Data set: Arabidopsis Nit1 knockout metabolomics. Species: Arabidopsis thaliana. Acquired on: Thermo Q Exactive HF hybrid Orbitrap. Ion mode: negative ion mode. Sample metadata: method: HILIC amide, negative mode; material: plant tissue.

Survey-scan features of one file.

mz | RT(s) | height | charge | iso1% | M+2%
363.0337 | 538 | 3.4e5 | - | - | -
229.0117 | 539 | 5.3e5 | - | - | -
61.9870 | 539 | 4.1e6 | - | - | -
323.0288 | 539 | 1.3e6 | 1 | 10 | -
370.1106 | 539 | 3.4e5 | - | - | -
91.0025 | 540 | 1.6e6 | - | - | -
113.0345 | 540 | 9.8e5 | 1 | 4 | 3
128.0343 | 541 | 2.6e6 | - | - | -
231.9316 | 541 | 1.2e6 | - | - | -
410.0611 | 541 | 9.4e5 | 1 | 15 | -
438.1370 | 541 | 7.0e5 | 1 | 17 | -
60.5192 | 541 | 6.1e5 | - | - | -
224.0675 | 541 | 2.5e6 | 1 | 10 | -
507.1457 | 541 | 8.2e5 | 1 | 23 | -
243.0753 | 541 | 4.5e5 | - | - | -
264.0605 | 541 | 3.8e5 | 1 | 11 | -
550.2013 | 541 | 3.4e5 | 1 | 17 | -
60.5202 | 541 | 3.2e5 | - | - | -
61.9870 | 542 | 4.0e6 | - | - | -
276.0727 | 543 | 4.2e5 | - | - | -
391.1099 | 544 | 1.0e6 | 1 | 11 | -
101.0232 | 544 | 1.3e6 | - | - | -
241.0466 | 544 | 9.7e5 | - | - | -
185.0561 | 544 | 4.4e5 | - | - | -
205.0350 | 544 | 3.7e5 | - | - | -
85.0282 | 544 | 3.6e5 | - | - | -
193.0349 | 545 | 2.1e6 | 1 | 10 | -
251.0410 | 545 | 2.0e6 | 1 | 8 | 9
91.0580 | 545 | 1.8e6 | - | - | -
134.0416 | 545 | 1.7e6 | - | - | -
275.0413 | 545 | 1.5e6 | 1 | 15 | -
202.0353 | 545 | 1.4e6 | - | - | -
385.0450 | 545 | 1.2e6 | - | - | -
278.0520 | 545 | 1.1e6 | - | - | -
203.0670 | 545 | 1.1e6 | - | - | -
75.0074 | 545 | 1.1e6 | - | - | -
259.0574 | 545 | 1.1e6 | 1 | 8 | -
129.0183 | 545 | 1.0e6 | - | - | -
149.0082 | 545 | 1.0e6 | - | - | -
232.0461 | 545 | 9.9e5 | - | - | -
87.0074 | 545 | 9.4e5 | - | - | -
415.0554 | 545 | 9.4e5 | - | - | -
319.0310 | 545 | 9.0e5 | 1 | 10 | -
163.0240 | 545 | 8.9e5 | - | - | -
223.0458 | 545 | 8.3e5 | - | - | -
297.0829 | 545 | 7.9e5 | 1 | 14 | -
175.0241 | 545 | 7.7e5 | - | - | -
111.0076 | 545 | 6.9e5 | - | - | -
89.0232 | 545 | 6.4e5 | - | - | -
217.0827 | 545 | 6.0e5 | - | - | -
118.9975 | 545 | 5.8e5 | - | - | -
272.9924 | 545 | 5.0e5 | - | - | -
474.1471 | 545 | 5.0e5 | - | - | -
335.0260 | 545 | 4.8e5 | - | - | -
403.0554 | 545 | 4.4e5 | - | - | -
201.0400 | 545 | 4.3e5 | - | - | -
341.1093 | 545 | 4.2e5 | - | - | -
263.0412 | 545 | 4.0e5 | - | - | -
88.9868 | 545 | 3.8e5 | - | - | -
159.0291 | 545 | 3.6e5 | - | - | -
355.0341 | 545 | 3.5e5 | - | - | -
261.0731 | 545 | 3.4e5 | - | - | -
187.9412 | 545 | 3.4e5 | - | - | -
161.0559 | 545 | 3.3e5 | - | - | -
311.0988 | 545 | 3.2e5 | - | - | -
233.0304 | 545 | 3.2e5 | - | - | -
134.0334 | 545 | 2.5e6 | 1 | 12 | 99
114.0185 | 545 | 2.1e6 | - | - | -
271.0497 | 545 | 1.8e6 | 1 | 5 | -
71.0125 | 545 | 1.1e6 | - | - | -
235.0459 | 545 | 9.5e5 | - | - | -
301.0204 | 545 | 9.2e5 | - | - | -
220.0461 | 545 | 7.2e5 | 1 | 21 | -
177.0399 | 545 | 6.5e5 | - | - | -
290.0692 | 545 | 4.9e5 | - | - | -
117.0151 | 545 | 4.3e5 | - | - | -
287.0499 | 545 | 1.7e6 | 1 | 5 | -
303.0239 | 545 | 4.1e5 | - | - | -
209.0300 | 546 | 6.6e5 | - | - | -
294.0470 | 546 | 5.3e5 | - | - | -
225.0038 | 546 | 3.9e5 | - | - | -
187.1195 | 547 | 5.2e6 | 1 | 8 | -
132.0553 | 547 | 9.6e5 | - | - | -
218.0125 | 547 | 7.1e5 | - | - | -
217.0076 | 547 | 3.8e5 | - | - | -
293.0994 | 547 | 1.6e6 | - | - | -
315.0968 | 547 | 4.7e5 | - | - | -
189.0511 | 548 | 4.3e5 | - | - | -
245.0545 | 548 | 4.1e5 | - | - | -
268.0862 | 548 | 3.2e5 | - | - | -
313.0447 | 548 | 3.2e5 | - | - | -
387.1149 | 548 | 4.1e5 | - | - | -
262.0571 | 549 | 1.5e6 | - | - | -
250.0933 | 549 | 8.3e5 | 1 | 11 | -
173.1288 | 549 | 4.7e5 | - | - | -
168.0423 | 549 | 4.3e6 | 1 | 4 | -
233.1506 | 549 | 3.8e6 | 1 | 13 | -
203.0193 | 549 | 3.6e6 | 1 | 9 | -
369.0848 | 549 | 4.7e5 | - | - | -
61.9870 | 550 | 4.7e6 | - | - | -
